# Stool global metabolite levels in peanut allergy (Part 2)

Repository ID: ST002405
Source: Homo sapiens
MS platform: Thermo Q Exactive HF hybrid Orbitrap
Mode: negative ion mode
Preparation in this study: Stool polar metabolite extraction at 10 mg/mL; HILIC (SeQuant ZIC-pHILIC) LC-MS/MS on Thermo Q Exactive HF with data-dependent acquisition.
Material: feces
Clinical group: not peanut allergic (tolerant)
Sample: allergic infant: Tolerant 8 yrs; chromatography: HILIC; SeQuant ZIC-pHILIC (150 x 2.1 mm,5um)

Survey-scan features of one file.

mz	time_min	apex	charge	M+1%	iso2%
145.050	6.61	1.6e5	-	-	-
225.088	6.61	1.5e5	-	-	-
262.083	6.61	1.4e5	-	-	-
194.058	6.61	1.1e5	2	25	-
308.126	6.61	6.4e4	-	-	-
129.055	6.61	5.3e4	-	-	-
91.054	6.61	4.8e4	-	-	-
169.062	6.64	1.7e5	-	-	-
93.034	6.64	1.7e5	-	-	-
121.029	6.64	1.5e5	-	-	-
232.119	6.64	1.3e5	-	-	-
199.061	6.64	1.3e5	-	-	-
143.071	6.64	1.2e5	-	-	-
203.032	6.64	1.1e5	-	-	-
317.151	6.64	1.0e5	-	-	-
306.109	6.64	7.5e4	-	-	-
88.040	6.64	7.4e4	-	-	-
363.109	6.64	6.8e4	-	-	-
236.056	6.64	6.7e4	-	-	-
209.103	6.64	5.9e4	-	-	-
236.104	6.64	5.2e4	-	-	-
135.045	6.66	3.0e5	-	-	-
195.077	6.66	2.7e5	1	12	-
163.040	6.66	1.7e5	-	-	-
193.071	6.66	9.5e4	-	-	-
191.002	6.66	5.3e4	-	-	-
174.113	6.66	5.3e4	-	-	-
113.024	6.66	4.5e4	-	-	-
280.086	6.66	4.4e4	-	-	-
143.107	6.69	1.2e5	-	-	-
88.048	6.69	9.8e4	-	-	-
228.088	6.69	8.7e4	-	-	-
143.071	6.69	8.3e4	-	-	-
239.104	6.69	7.5e4	-	-	-
168.066	6.69	6.4e4	-	-	-
135.073	6.69	5.4e4	-	-	-
253.131	6.69	5.3e4	-	-	-
169.050	6.69	5.0e4	-	-	-
115.045	6.69	4.8e4	-	-	-
102.063	6.69	4.5e4	-	-	-
